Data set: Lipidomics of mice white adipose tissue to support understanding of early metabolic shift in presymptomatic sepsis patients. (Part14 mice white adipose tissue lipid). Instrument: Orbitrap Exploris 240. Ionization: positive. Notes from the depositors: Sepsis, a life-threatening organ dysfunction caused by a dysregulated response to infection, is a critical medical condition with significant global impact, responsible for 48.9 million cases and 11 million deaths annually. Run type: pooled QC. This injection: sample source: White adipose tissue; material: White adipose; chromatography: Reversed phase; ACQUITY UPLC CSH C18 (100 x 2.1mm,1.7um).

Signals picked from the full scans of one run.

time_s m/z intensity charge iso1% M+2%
225 285.010 1.4e7 - - -
226 730.245 6.9e7 1 68 54
226 744.263 2.0e7 1 65 42
227 593.158 4.3e7 1 60 49
227 758.276 2.5e7 1 75 52
228 628.195 3.4e7 1 65 44
237 688.162 7.7e7 1 62 49
242 669.155 2.3e7 1 66 49
242 822.147 1.6e7 1 76 59
242 706.191 1.5e7 1 49 18
243 732.223 1.2e7 1 61 53
243 760.254 9.1e6 1 70 55
245 538.181 9.7e6 1 48 32
245 852.230 1.0e7 1 82 74
247 667.177 8.8e7 1 64 48
247 595.137 2.2e7 1 58 41
247 730.245 1.5e7 1 63 47
247 706.211 1.1e7 1 34 9
247 505.087 9.4e6 1 47 31
249 596.223 1.2e9 1 55 39
249 519.139 1.9e8 1 50 34
249 624.255 3.1e7 1 58 42
249 371.101 1.5e7 1 34 20
249 202.078 1.4e7 1 11 -
249 503.108 1.4e7 1 39 26
249 299.062 9.6e6 - - -
250 638.271 8.8e6 1 49 38
251 822.147 1.1e7 1 78 71
252 642.211 1.8e7 1 52 41
256 730.245 9.2e6 1 72 48
256 685.187 9.1e6 1 64 52
261 762.180 2.8e8 1 71 59
261 790.212 1.6e7 1 70 56
262 822.147 1.6e7 1 74 66
264 727.143 8.9e6 1 68 53
265 780.191 2.0e7 1 70 56
265 667.177 1.5e7 1 65 51
267 552.197 2.1e8 1 53 35
267 371.101 4.3e7 1 30 17
267 445.120 1.8e7 1 37 24
273 612.163 8.2e8 1 58 44
273 595.137 4.5e7 1 53 39
274 640.195 1.4e7 1 54 40
281 714.507 1.4e7 1 46 12
282 552.197 4.6e7 1 52 31
283 832.295 4.1e7 1 74 62
283 819.283 1.6e7 1 83 45
284 359.028 1.5e7 - - -
284 778.305 1.2e7 - - -
284 225.043 1.1e7 - - -
285 776.233 5.6e9 1 72 60
285 202.078 6.7e7 1 10 -
285 371.101 4.0e7 1 30 26
285 355.070 3.3e7 1 27 13
285 445.120 2.9e7 1 37 -
285 299.062 2.8e7 1 25 12
285 781.187 2.3e7 1 68 81
285 797.161 2.1e7 - - -
285 798.162 1.8e7 - - -
285 799.161 1.6e7 1 58 26
285 503.107 1.4e7 1 40 26
285 223.064 1.2e7 - - -
285 389.112 1.2e7 1 35 20
285 519.139 1.0e7 1 55 26
285 285.010 1.0e7 - - -
285 268.978 9.9e6 - - -
286 741.195 8.8e7 1 69 56
286 429.089 1.7e7 1 34 16
286 297.082 1.1e7 - - -
286 203.086 1.8e7 - - -
288 804.264 7.7e7 1 77 58
288 818.281 2.1e7 - - -
288 670.468 1.8e7 1 44 -
288 726.531 1.4e7 1 57 14
292 552.197 3.4e7 1 48 28
295 762.180 3.5e8 1 72 59
295 745.154 1.5e7 1 67 61
297 702.214 1.8e7 1 67 47
297 836.199 2.3e7 1 84 69
301 519.139 1.6e7 1 51 31
301 568.457 1.2e7 1 34 9
316 686.183 3.5e7 1 62 50
316 669.155 1.3e7 1 64 48
317 767.135 9.5e6 1 72 58
317 818.242 9.2e6 1 72 57
318 762.180 3.4e8 1 72 59
318 790.211 3.1e7 1 73 60
318 783.110 1.0e7 1 76 64
318 804.226 1.2e7 1 69 53
320 612.200 1.1e7 1 55 39
325 670.242 1.4e9 1 64 47
325 593.158 4.9e7 1 60 41
325 698.274 4.0e7 1 62 44
325 912.197 2.5e7 1 85 78
325 202.078 1.2e7 1 14 -
325 355.070 1.6e7 1 30 17
327 716.229 1.4e7 1 63 50
333 790.212 2.0e7 1 71 60
333 762.180 8.3e7 1 70 57
333 818.241 1.1e7 1 77 63
337 730.538 8.8e6 1 46 12
340 912.197 4.3e7 1 86 75
340 612.200 1.5e7 1 59 40
340 940.229 1.4e7 1 87 79
340 968.260 1.1e7 1 95 78
345 686.182 5.3e8 1 66 53
345 714.214 1.0e7 1 63 40
346 742.245 3.7e7 1 67 51
346 836.199 3.7e7 1 78 70
350 912.197 6.9e7 1 85 75
350 968.260 2.3e7 1 84 82
351 940.228 1.6e7 1 82 77
352 654.247 1.1e7 1 59 42
353 626.215 4.0e8 1 59 45
353 371.101 2.2e7 1 30 17
358 762.180 8.5e7 1 71 58
358 790.212 1.0e7 1 69 61
359 756.554 1.4e7 1 49 12
359 593.158 3.6e7 1 57 41
359 670.242 9.8e6 - - -
364 702.214 3.5e7 1 72 53
364 685.187 2.0e7 - - -
364 686.186 1.8e7 - - -
364 595.136 1.3e7 1 58 38
364 687.185 1.3e7 1 43 23
364 806.570 1.1e7 1 62 16
366 893.302 1.8e7 - - -
366 910.312 1.2e7 - - -
367 816.214 3.0e7 - - -
367 268.978 1.1e7 - - -
367 891.277 9.7e6 - - -
368 850.252 4.2e9 1 80 69
368 202.078 4.8e7 1 16 -
368 355.070 3.3e7 1 31 19
368 851.166 2.0e7 1 77 39
368 882.280 1.8e7 1 44 -
368 359.029 1.4e7 1 33 28
368 857.202 1.2e7 1 56 35
368 877.262 8.9e6 - - -
368 879.284 6.5e7 - - -
368 871.180 2.1e7 1 77 67
368 371.101 1.8e7 1 31 21
368 203.086 1.2e7 - - -
369 815.214 4.1e7 - - -
369 817.214 2.5e7 1 55 34
370 850.360 2.4e7 - - -
370 851.360 2.1e7 1 78 45
370 299.062 2.0e7 1 19 15
370 894.302 1.5e7 - - -
370 445.120 1.2e7 1 41 22
370 878.283 8.0e7 - - -
370 880.282 5.6e7 1 60 -
371 892.300 2.1e7 - - -
372 906.314 5.9e7 1 81 75
374 564.251 1.6e7 1 50 25
375 626.216 5.1e7 1 62 40
377 702.214 2.7e8 1 67 49
377 685.187 7.2e7 1 66 51
377 595.137 6.4e7 1 55 37
377 756.554 1.6e7 1 51 13
378 730.245 2.1e7 1 63 47
379 782.569 4.0e7 1 46 13
380 836.199 4.9e7 1 78 65
380 912.197 1.7e7 1 75 69
380 754.562 1.4e7 1 53 -
380 698.499 1.4e7 1 44 13
380 819.173 1.0e7 - - -
380 820.173 9.6e6 1 70 36
387 626.216 4.2e7 1 58 38
388 760.201 1.2e7 1 71 57
390 728.230 1.8e7 1 73 -
391 730.245 4.9e7 1 67 50
392 651.145 1.5e7 - - -
392 563.074 1.4e7 1 55 36
392 579.106 1.1e7 1 54 40
392 652.146 1.1e7 - - -
392 702.214 8.0e8 1 67 53
392 595.137 1.7e8 1 56 41
392 667.177 7.9e7 1 66 49
392 685.187 3.9e7 1 68 53
392 202.078 1.1e7 1 11 -
394 707.169 1.5e7 1 61 45
394 723.143 1.2e7 - - -
394 744.260 1.5e7 1 67 53
397 756.554 6.3e7 1 47 12
397 912.197 1.8e7 - - -
397 914.196 1.4e7 1 57 27
397 744.554 1.1e7 1 45 11
398 646.481 1.1e7 1 43 11
398 690.543 9.1e6 1 42 11
399 782.570 1.6e7 1 52 13
400 696.497 2.8e7 1 43 12
401 703.575 1.5e8 1 44 11
405 836.199 1.3e7 1 81 68
408 806.570 6.1e7 1 52 19
411 913.198 1.6e7 - - -
411 706.539 9.1e6 1 43 12
428 734.560 1.4e7 1 24 6
429 202.078 1.2e7 1 12 -
429 800.322 9.2e6 1 76 55
